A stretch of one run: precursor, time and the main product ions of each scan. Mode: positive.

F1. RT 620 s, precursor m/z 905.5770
#|mz|Rel. Int.
1|905.569|999
2|903.758|125
3|903.690|118
4|903.590|225
5|903.072|115
6|902.703|126
7|902.586|101
8|901.667|104
9|874.104|140
10|873.590|140
11|811.527|83
12|780.543|126
13|742.466|96
14|567.318|79
15|537.784|98
16|513.394|223
17|495.305|86
18|459.347|121
19|451.372|83
20|407.355|97
21|381.243|91
22|357.272|90
23|309.277|125
24|304.154|132
25|301.670|188
26|282.137|104
27|277.127|128
28|227.129|100
29|212.132|80
30|149.092|83
31|145.045|127
32|131.067|84
33|117.085|93
34|111.118|77

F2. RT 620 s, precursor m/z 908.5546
#|mz|Rel. Int.
1|908.556|999
2|906.682|232
3|906.600|219
4|906.544|350
5|906.469|132
6|906.085|584
7|905.578|719
8|905.528|444
9|904.659|125
10|877.996|154
11|877.493|184
12|874.091|185
13|873.611|246
14|871.680|99
15|743.479|170
16|689.540|103
17|601.894|122
18|557.414|302
19|551.886|112
20|539.252|100
21|514.407|143
22|513.395|156
23|480.261|96
24|454.800|105
25|453.232|101
26|335.248|109
27|302.203|154
28|293.223|110
29|266.163|109
30|251.150|110
31|233.177|158
32|231.153|95
33|193.150|131
34|177.111|103
35|149.099|100
36|89.054|119

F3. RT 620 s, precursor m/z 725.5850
#|mz|Rel. Int.
1|725.581|999
2|723.566|109
3|723.520|131
4|722.621|48
5|722.558|54
6|721.636|50
7|679.451|94
8|621.424|72
9|563.372|140
10|525.339|51
11|524.343|50
12|523.376|50
13|513.398|71
14|506.335|64
15|505.334|133
16|496.317|49
17|467.814|78
18|467.299|66
19|447.283|118
20|438.291|59
21|409.267|79
22|389.252|71
23|380.238|67
24|309.272|61
25|302.210|64
26|284.263|85
27|244.163|111
28|233.170|50
29|233.118|58
30|209.156|47
31|186.119|72
32|177.145|58
33|175.127|114
34|165.087|124
35|157.118|68
36|117.086|149

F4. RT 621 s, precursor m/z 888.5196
#|mz|Rel. Int.
1|888.523|999
2|886.710|77
3|886.614|175
4|886.547|284
5|886.053|333
6|885.645|95
7|885.600|145
8|885.542|139
9|885.477|89
10|885.060|65
11|884.682|61
12|884.614|108
13|884.048|139
14|846.789|56
15|796.486|76
16|793.487|56
17|647.396|62
18|615.430|73
19|575.496|74
20|573.410|94
21|557.415|82
22|513.394|62
23|509.393|59
24|429.362|61
25|418.930|56
26|337.100|85
27|311.162|64
28|309.186|78
29|291.143|60
30|280.171|60
31|278.221|113
32|231.114|62
33|216.089|67
34|191.100|60
35|145.048|104

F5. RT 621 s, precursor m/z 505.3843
#|mz|Rel. Int.
1|505.384|999
2|502.447|54
3|487.363|77
4|253.258|62
5|227.195|75
6|173.129|67
7|133.107|99
8|129.061|61
9|121.092|58
10|93.065|78

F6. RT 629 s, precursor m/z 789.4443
#|mz|Rel. Int.
1|789.442|652
2|784.405|84
3|783.416|55
4|781.932|64
5|781.430|87
6|780.928|128
7|645.402|53
8|601.374|53
9|568.248|49
10|566.268|82
11|565.763|85
12|558.359|217
13|557.356|646
14|515.341|70
15|514.338|296
16|513.335|999
17|309.240|90
18|309.153|49
19|298.129|79
20|293.103|179
21|276.121|66
22|265.132|113
23|254.115|88
24|249.081|170
25|243.119|54
26|232.101|173
27|221.109|247
28|219.096|52
29|210.088|91
30|199.099|93
31|188.079|163
32|177.090|295
33|175.073|58
34|166.069|85
35|133.067|280
36|89.044|66

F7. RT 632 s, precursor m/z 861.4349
#|mz|Rel. Int.
1|861.434|939
2|859.452|227
3|858.957|999
4|858.581|56
5|858.455|735
6|857.949|932
7|850.441|83
8|849.464|71
9|795.426|57
10|794.898|145
11|794.391|98
12|739.406|44
13|634.265|46
14|559.370|68
15|558.359|131
16|557.356|145
17|521.329|50
18|514.338|174
19|513.330|237
20|505.270|49
21|349.214|45
22|328.713|53
23|311.107|65
24|293.102|63
25|291.182|62
26|254.112|92
27|233.143|177
28|188.081|126
29|177.083|56
30|175.108|59
31|166.066|86
32|164.091|44
33|157.101|122
34|144.059|101
35|133.066|146
36|117.072|48

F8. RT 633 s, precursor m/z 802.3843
#|mz|Rel. Int.
1|802.383|999
2|800.559|78
3|800.473|96
4|800.413|444
5|799.904|331
6|799.507|74
7|791.899|64
8|791.393|110
9|773.388|89
10|772.886|176
11|772.387|420
12|761.296|52
13|576.729|69
14|576.233|102
15|558.358|103
16|557.354|217
17|515.345|54
18|514.338|168
19|513.332|381
20|371.182|64
21|315.250|64
22|306.124|64
23|298.106|52
24|293.104|152
25|262.099|159
26|249.084|119
27|221.111|115
28|177.088|143
29|175.110|101
30|149.075|118
31|133.059|53
32|117.075|104
33|81.057|77

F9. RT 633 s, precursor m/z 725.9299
#|mz|Rel. Int.
1|725.931|339
2|723.953|136
3|723.450|163
4|717.418|69
5|715.443|60
6|657.327|62
7|558.392|184
8|557.387|522
9|515.368|65
10|514.365|346
11|513.363|999
12|502.237|64
13|500.260|49
14|499.764|48
15|371.202|49
16|353.195|63
17|294.124|68
18|293.120|408
19|276.135|94
20|265.147|87
21|254.125|136
22|250.100|51
23|249.094|301
24|243.135|48
25|232.115|54
26|221.124|142
27|210.100|90
28|199.108|49
29|188.089|221
30|177.098|230
31|175.085|50
32|166.076|185
33|163.099|56
34|149.084|179
35|133.075|293

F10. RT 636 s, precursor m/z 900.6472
#|mz|Rel. Int.
1|900.649|999
2|898.668|289
3|898.171|437
4|897.668|303
5|853.593|119
6|737.500|171
7|621.411|214
8|563.374|170
9|558.414|138
10|505.342|170
11|447.291|146
12|425.309|138
13|418.287|135
14|407.302|142
15|389.252|127
16|386.787|120
17|360.247|135
18|357.765|120
19|328.748|133
20|302.206|295
21|291.217|231
22|273.190|246
23|271.207|130
24|270.702|237
25|262.203|121
26|251.185|208
27|244.163|505
28|234.177|142
29|233.172|423
30|215.141|312
31|206.138|236
32|186.122|230
33|175.130|642
34|159.135|144
35|157.120|257
36|117.088|449

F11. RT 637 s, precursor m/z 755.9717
#|mz|Rel. Int.
1|753.605|139
2|752.977|44
3|752.602|106
4|752.475|100
5|751.983|77
6|751.600|55
7|751.483|39
8|741.590|37
9|729.481|26
10|728.947|78
11|728.453|28
12|698.483|28
13|688.538|27
14|557.418|28
15|532.268|45
16|513.396|93
17|425.348|27
18|411.351|27
19|337.168|33
20|327.225|26
21|310.193|44
22|293.134|32
23|284.137|37
24|279.858|28
25|279.228|52
26|203.176|30
27|199.178|34
28|185.074|70
29|184.071|999
30|177.108|40
31|175.130|37
32|175.095|29
33|130.055|29
34|89.055|27

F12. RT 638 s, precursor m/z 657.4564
#|mz|Rel. Int.
1|655.504|68
2|655.353|181
3|651.422|61
4|650.393|121
5|635.393|64
6|613.336|101
7|611.318|126
8|558.419|76
9|557.419|494
10|514.397|287
11|513.393|992
12|435.221|85
13|419.167|72
14|353.215|75
15|309.284|62
16|309.195|80
17|301.125|86
18|294.141|100
19|293.137|939
20|283.172|164
21|250.112|80
22|249.110|999
23|247.094|84
24|233.100|61
25|221.132|74
26|199.125|158
27|188.100|131
28|177.109|353
29|175.096|176
30|166.086|167
31|149.093|427
32|144.072|67
33|133.083|388
34|113.057|100
35|89.056|84
36|87.038|60

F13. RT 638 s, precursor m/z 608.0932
#|mz|Rel. Int.
1|606.493|190
2|605.487|226
3|605.439|299
4|603.407|160
5|564.379|194
6|563.383|533
7|506.334|347
8|505.334|770
9|503.318|295
10|496.326|134
11|467.319|160
12|448.298|146
13|447.293|833
14|445.271|207
15|438.282|329
16|409.266|131
17|396.359|130
18|389.250|587
19|380.242|325
20|331.209|375
21|313.197|387
22|311.290|502
23|283.258|246
24|255.157|175
25|233.172|457
26|215.148|262
27|199.168|199
28|197.117|158
29|186.121|415
30|175.128|540
31|158.960|151
32|157.120|402
33|117.088|999

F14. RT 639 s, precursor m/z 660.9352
#|mz|Rel. Int.
1|660.939|75
2|657.358|127
3|656.349|104
4|655.348|289
5|651.408|106
6|613.343|144
7|611.326|97
8|569.307|99
9|558.424|128
10|557.417|312
11|515.400|107
12|514.393|422
13|513.391|999
14|436.227|83
15|435.718|100
16|435.221|110
17|370.183|59
18|294.140|250
19|293.136|951
20|283.173|84
21|276.156|59
22|254.141|140
23|250.114|158
24|249.110|780
25|247.094|66
26|232.126|129
27|221.135|127
28|210.114|206
29|188.100|238
30|177.109|357
31|175.092|101
32|166.086|199
33|149.092|389
34|144.072|78
35|133.082|363
36|89.054|87

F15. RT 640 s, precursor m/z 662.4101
#|mz|Rel. Int.
1|662.411|999
2|660.432|92
3|659.936|72
4|657.363|50
5|656.354|47
6|655.350|110
7|651.917|35
8|651.425|33
9|613.340|76
10|611.324|80
11|569.317|42
12|558.418|39
13|557.422|112
14|515.397|35
15|514.398|130
16|513.393|331
17|435.220|71
18|327.196|39
19|294.139|62
20|293.136|358
21|283.259|38
22|283.172|92
23|254.141|71
24|250.112|86
25|249.110|316
26|232.128|101
27|221.132|32
28|210.114|116
29|188.100|100
30|177.110|50
31|175.094|32
32|166.086|110
33|149.093|200
34|144.073|59
35|133.083|100
36|113.056|40

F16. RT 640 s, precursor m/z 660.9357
#|mz|Rel. Int.
1|657.363|123
2|655.347|230
3|651.409|82
4|613.339|110
5|611.319|136
6|569.310|98
7|559.429|79
8|558.426|152
9|557.418|349
10|525.280|63
11|515.397|101
12|514.396|294
13|513.392|930
14|463.193|60
15|436.226|117
16|435.719|61
17|435.221|210
18|421.178|67
19|294.139|210
20|293.137|999
21|283.261|99
22|283.170|127
23|276.155|77
24|254.139|106
25|250.113|172
26|249.110|712
27|232.127|120
28|221.136|122
29|210.113|221
30|188.100|243
31|177.107|233
32|175.092|74
33|166.089|113
34|149.093|343
35|144.073|128
36|133.082|231

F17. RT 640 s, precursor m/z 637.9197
#|mz|Rel. Int.
1|635.555|192
2|635.479|63
3|634.540|238
4|613.347|143
5|611.326|354
6|569.320|95
7|567.297|144
8|559.429|66
9|558.425|106
10|557.425|258
11|514.395|228
12|513.394|741
13|413.707|69
14|413.203|130
15|337.100|244
16|325.197|257
17|294.138|178
18|293.137|999
19|283.172|107
20|276.157|61
21|265.162|124
22|254.139|72
23|250.112|184
24|249.108|819
25|221.135|194
26|201.108|87
27|199.167|146
28|188.098|136
29|177.108|322
30|166.088|200
31|165.088|66
32|163.111|78
33|149.092|358
34|133.083|206
35|99.042|84
36|89.056|96

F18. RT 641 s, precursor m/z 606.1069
#|mz|Rel. Int.
1|603.420|231
2|564.389|256
3|563.376|896
4|561.361|198
5|506.338|346
6|505.332|999
7|503.315|379
8|496.324|302
9|467.803|147
10|467.301|182
11|448.293|259
12|447.290|902
13|445.275|239
14|438.287|199
15|429.276|164
16|409.263|462
17|390.251|238
18|389.246|779
19|387.234|193
20|380.243|288
21|366.137|149
22|365.129|451
23|351.223|160
24|340.232|167
25|331.218|193
26|293.209|162
27|291.214|324
28|244.166|255
29|233.173|834
30|197.111|245
31|186.121|256
32|176.137|302
33|175.131|483
34|157.121|592
35|117.087|729
36|115.070|578

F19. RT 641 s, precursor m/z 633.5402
#|mz|Rel. Int.
1|633.537|999
2|631.537|47
3|631.507|51
4|631.455|129
5|562.360|39
6|558.423|58
7|557.424|110
8|514.407|38
9|337.274|48
10|324.259|37
11|323.254|306
12|293.135|387
13|284.268|112
14|283.261|532
15|250.109|55
16|249.107|285
17|233.103|87
18|221.139|38
19|201.096|38
20|199.165|224
21|177.106|74
22|166.072|42
23|155.095|49
24|151.104|119
25|150.097|129
26|149.094|231
27|145.046|62
28|135.109|37
29|133.082|142
30|124.080|79
31|117.083|65
32|111.069|40
33|101.047|39
34|99.037|80
35|89.054|54
36|89.004|41

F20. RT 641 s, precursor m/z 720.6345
#|mz|Rel. Int.
1|718.607|23
2|718.505|21
3|717.506|43
4|684.422|26
5|577.514|20
6|558.421|22
7|557.420|89
8|514.389|18
9|513.385|87
10|389.248|28
11|353.212|23
12|309.271|23
13|308.266|18
14|307.264|17
15|294.144|23
16|293.131|68
17|285.268|23
18|284.260|178
19|283.260|999
20|279.121|33
21|249.112|56
22|247.097|44
23|243.150|36
24|233.093|30
25|221.139|37
26|201.105|19
27|183.211|26
28|177.108|92
29|163.107|29
30|155.096|21
31|149.094|68
32|133.081|133
33|124.079|34
34|99.040|37
35|89.051|21
36|87.041|38

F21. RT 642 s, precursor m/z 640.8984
#|mz|Rel. Int.
1|640.901|999
2|638.538|173
3|637.914|99
4|637.537|232
5|613.347|98
6|612.330|112
7|611.327|137
8|569.307|136
9|567.303|69
10|557.419|187
11|525.301|61
12|515.408|55
13|514.400|96
14|513.391|409
15|413.203|53
16|338.104|53
17|337.104|255
18|325.198|265
19|301.123|49
20|294.136|97
21|293.134|507
22|284.189|52
23|283.176|47
24|257.103|46
25|254.142|66
26|250.115|61
27|249.110|399
28|233.096|50
29|232.126|103
30|193.115|46
31|188.096|108
32|166.086|94
33|163.110|53
34|149.090|85
35|144.075|122
36|134.089|57

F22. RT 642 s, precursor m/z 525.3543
#|mz|Rel. Int.
1|525.352|999
2|523.422|31
3|507.285|41
4|434.391|44
5|406.307|30
6|403.326|59
7|377.285|31
8|363.331|36
9|355.285|36
10|329.368|40
11|325.309|37
12|265.247|38
13|245.114|39
14|243.134|61
15|236.235|82
16|193.128|50
17|177.160|42
18|177.118|37
19|143.099|38
20|143.077|40
21|141.053|45
22|137.088|45
23|135.113|88
24|133.086|60
25|119.080|32
26|109.097|96
27|107.080|43
28|105.064|49
29|101.052|43
30|85.028|61

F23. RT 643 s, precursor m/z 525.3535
#|mz|Rel. Int.
1|525.355|999
2|403.314|27
3|386.174|36
4|323.118|31
5|267.167|23
6|223.128|24
7|215.104|24
8|213.154|26
9|175.072|32
10|163.112|37
11|151.110|37
12|119.088|22
13|109.061|43

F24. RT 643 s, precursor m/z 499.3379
#|mz|Rel. Int.
1|499.342|999
2|496.442|67
3|496.408|67
4|439.269|54
5|329.222|67
6|271.201|87
7|259.214|68
8|243.138|94
9|242.968|77
10|217.121|82
11|215.104|54
12|152.117|74
13|137.094|133
14|133.099|78

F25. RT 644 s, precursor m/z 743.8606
#|mz|Rel. Int.
1|741.573|371
2|738.494|226
3|737.501|718
4|679.460|469
5|622.428|274
6|621.413|523
7|563.378|616
8|557.416|346
9|525.343|276
10|514.399|233
11|513.392|280
12|505.340|435
13|503.317|227
14|487.322|262
15|448.295|307
16|447.290|589
17|438.287|532
18|397.382|259
19|389.254|249
20|380.247|237
21|371.242|336
22|349.258|409
23|309.275|925
24|291.214|400
25|273.187|414
26|267.175|225
27|244.162|537
28|233.171|837
29|231.154|286
30|215.156|298
31|186.120|274
32|175.129|999
33|157.119|742
34|117.086|760
35|99.077|377
36|87.040|212

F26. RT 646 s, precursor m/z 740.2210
#|mz|Rel. Int.
1|737.574|131
2|737.502|271
3|725.574|279
4|724.575|796
5|680.464|177
6|679.464|330
7|622.424|168
8|621.422|283
9|563.524|167
10|563.375|246
11|562.520|999
12|545.513|276
13|544.509|733
14|505.344|390
15|467.302|151
16|447.290|408
17|425.312|192
18|389.248|193
19|371.237|126
20|367.273|139
21|349.258|129
22|331.221|216
23|291.212|311
24|273.187|187
25|262.251|267
26|244.166|217
27|233.173|933
28|215.159|153
29|215.139|228
30|186.120|203
31|175.130|768
32|157.119|406
33|117.088|593
34|115.070|224
35|108.083|225
36|99.074|135

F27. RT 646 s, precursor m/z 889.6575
#|mz|Rel. Int.
1|889.658|551
2|888.109|665
3|887.609|999
4|886.608|213
5|886.126|198
6|853.587|134
7|679.461|146
8|657.511|140
9|621.430|143
10|619.410|133
11|589.933|157
12|505.333|140
13|483.356|142
14|465.334|149
15|447.303|152
16|389.250|290
17|387.237|154
18|358.264|176
19|349.254|218
20|292.220|146
21|291.211|336
22|273.175|135
23|261.168|132
24|258.162|138
25|244.166|315
26|233.172|459
27|193.145|327
28|175.128|834
29|159.136|197
30|158.120|164
31|157.118|188
32|133.083|145
33|117.086|168
34|115.073|296
35|99.077|158
36|87.040|156

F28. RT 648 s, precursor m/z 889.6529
#|mz|Rel. Int.
1|889.647|436
2|888.108|594
3|887.961|147
4|887.606|999
5|886.125|537
6|885.687|130
7|885.632|217
8|885.136|127
9|848.624|120
10|737.488|173
11|732.544|130
12|649.415|105
13|621.414|229
14|563.374|253
15|545.422|126
16|501.379|113
17|465.333|132
18|447.293|181
19|442.329|126
20|429.287|212
21|389.247|165
22|365.134|173
23|349.255|220
24|316.727|119
25|291.215|282
26|279.723|117
27|273.183|204
28|235.156|173
29|233.173|378
30|215.156|147
31|197.110|184
32|186.120|220
33|175.128|327
34|137.106|156
35|133.084|175
36|117.086|178

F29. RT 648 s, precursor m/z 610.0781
#|mz|Rel. Int.
1|610.084|999
2|608.518|127
3|608.467|133
4|607.493|113
5|607.445|219
6|564.375|218
7|563.375|456
8|525.347|171
9|507.336|138
10|506.339|233
11|505.335|378
12|503.318|126
13|496.327|222
14|487.327|118
15|467.309|203
16|448.291|177
17|447.292|677
18|445.278|162
19|438.791|126
20|409.765|153
21|409.266|191
22|390.250|126
23|389.250|502
24|387.227|149
25|380.244|233
26|342.215|120
27|311.293|352
28|291.218|154
29|265.251|166
30|234.179|115
31|233.168|210
32|186.118|111
33|175.128|269
34|157.115|131
35|117.088|327
36|115.070|123

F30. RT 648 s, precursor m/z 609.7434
#|mz|Rel. Int.
1|609.744|999
2|607.534|88
3|607.460|167
4|564.371|84
5|563.374|438
6|507.340|111
7|506.337|116
8|505.331|364
9|503.321|87
10|496.321|92
11|467.305|92
12|448.290|94
13|447.291|497
14|438.282|128
15|409.769|112
16|409.264|223
17|389.250|383
18|380.743|77
19|380.246|136
20|372.241|93
21|371.240|150
22|351.224|85
23|342.220|125
24|331.207|107
25|322.203|80
26|313.194|141
27|312.296|92
28|311.292|261
29|291.210|112
30|265.249|161
31|233.173|142
32|215.140|94
33|186.123|91
34|175.129|253
35|117.087|272
36|115.069|85

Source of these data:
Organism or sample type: Homo sapiens
Mass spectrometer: maXis
Study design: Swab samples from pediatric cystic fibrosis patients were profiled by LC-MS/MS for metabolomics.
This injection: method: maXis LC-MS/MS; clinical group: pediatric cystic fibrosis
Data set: Pediatric CF samples
